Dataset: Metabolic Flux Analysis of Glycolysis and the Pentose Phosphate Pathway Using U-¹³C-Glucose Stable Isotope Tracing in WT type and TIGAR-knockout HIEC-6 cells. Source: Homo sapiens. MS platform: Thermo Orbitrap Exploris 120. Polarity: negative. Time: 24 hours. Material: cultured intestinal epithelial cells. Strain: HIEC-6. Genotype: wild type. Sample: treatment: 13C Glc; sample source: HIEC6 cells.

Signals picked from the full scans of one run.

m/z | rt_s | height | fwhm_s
165.8373 | 526 | 3.1e5 | 2
99.9257 | 526 | 2.2e5 | 1
132.9001 | 526 | 3.6e5 | 1
163.8403 | 526 | 2.9e5 | 2
92.9280 | 527 | 3.5e5 | 1
165.8373 | 527 | 3.1e5 | 1
118.9269 | 527 | 2.9e5 | 4
168.9894 | 527 | 6.7e5 | 3
160.9359 | 527 | 2.7e5 | 1
117.9287 | 528 | 1.1e6 | 1
114.9341 | 529 | 5.4e5 | 6
132.9002 | 529 | 3.8e5 | 9
168.9894 | 529 | 6.6e5 | 3
160.9359 | 529 | 3.1e5 | 1
118.9269 | 529 | 2.9e5 | 3
135.8948 | 530 | 8.0e5 | 6
163.8403 | 530 | 3.6e5 | 2
160.9360 | 531 | 2.9e5 | 1
135.8948 | 531 | 8.0e5 | 6
117.9287 | 531 | 1.2e6 | 8
92.9280 | 531 | 3.4e5 | 4
137.8918 | 531 | 2.6e5 | 5
160.9359 | 532 | 4.0e5 | 1
159.9392 | 532 | 2.2e5 | 2
163.8403 | 533 | 4.5e5 | 3
92.9280 | 533 | 3.6e5 | 2
168.9894 | 533 | 6.8e5 | 3
118.9269 | 533 | 3.0e5 | 2
114.9341 | 534 | 5.5e5 | 2
118.9269 | 534 | 3.1e5 | 3
216.8538 | 534 | 1.7e6 | 2
117.9287 | 534 | 1.1e6 | 1
98.9491 | 534 | 2.0e5 | 7
94.9251 | 535 | 2.4e5 | 12
92.9280 | 535 | 3.2e5 | 2
136.8917 | 536 | 2.0e6 | 6
160.9355 | 536 | 4.4e5 | 5
132.9002 | 536 | 3.5e5 | 3
146.9660 | 536 | 1.9e5 | 2
135.8949 | 536 | 7.2e5 | 3
94.9251 | 536 | 2.5e5 | 2
168.9895 | 537 | 6.2e5 | 1
160.9355 | 537 | 4.8e5 | 2
168.9894 | 537 | 6.8e5 | 7
163.8403 | 537 | 5.9e5 | 6
160.9358 | 538 | 4.2e5 | 1
137.8918 | 538 | 2.6e5 | 4
216.8538 | 538 | 1.7e6 | 10
118.9269 | 538 | 2.8e5 | 2
114.9341 | 538 | 5.2e5 | 2
146.9659 | 538 | 1.9e5 | 2
117.9287 | 539 | 1.2e6 | 3
92.9280 | 539 | 3.7e5 | 4
165.8373 | 539 | 5.3e5 | 12
114.9341 | 539 | 4.8e5 | 1
132.9002 | 540 | 3.8e5 | 5
85.0043 | 540 | 2.2e5 | 11
234.8199 | 540 | 2.0e5 | 45
117.9287 | 540 | 1.1e6 | 4
168.9894 | 540 | 7.0e5 | 4
118.9269 | 540 | 2.9e5 | 1
163.8403 | 541 | 5.8e5 | 2
114.9341 | 541 | 5.4e5 | 4
119.9470 | 541 | 3.4e5 | 3
137.8919 | 541 | 2.4e5 | 6
136.8917 | 541 | 1.9e6 | 19
92.9280 | 541 | 3.4e5 | 3
146.9659 | 541 | 2.0e5 | 2
160.9359 | 542 | 4.6e5 | 1
118.9269 | 542 | 2.7e5 | 2
73.0295 | 542 | 2.1e5 | 6
92.9280 | 543 | 3.2e5 | 4
99.9257 | 543 | 2.6e5 | 25
146.9659 | 543 | 2.0e5 | 2
165.8373 | 543 | 6.1e5 | 7
209.8227 | 543 | 2.2e5 | 54
168.9894 | 544 | 7.6e5 | 5
132.9002 | 544 | 3.5e5 | 2
114.9341 | 544 | 5.3e5 | 1
94.9251 | 544 | 2.5e5 | 8
160.9355 | 545 | 5.6e5 | 3
114.9341 | 545 | 5.6e5 | 4
202.0788 | 545 | 3.1e5 | 48
159.9392 | 545 | 2.8e5 | 23
73.0295 | 545 | 1.9e5 | 3
117.9287 | 546 | 1.2e6 | 5
146.9660 | 546 | 2.3e5 | 5
118.9269 | 546 | 3.2e5 | 1
116.9725 | 546 | 2.0e5 | 4
92.9280 | 546 | 3.6e5 | 2
270.1347 | 546 | 2.0e5 | 68
160.9355 | 547 | 5.9e5 | 3
73.0295 | 547 | 2.0e5 | 4
216.8538 | 547 | 1.7e6 | 24
132.9002 | 547 | 3.4e5 | 2
165.8373 | 548 | 5.8e5 | 5
92.9280 | 549 | 3.5e5 | 3
118.9269 | 549 | 3.3e5 | 4
137.8919 | 549 | 2.4e5 | 2
146.9659 | 549 | 2.2e5 | 1
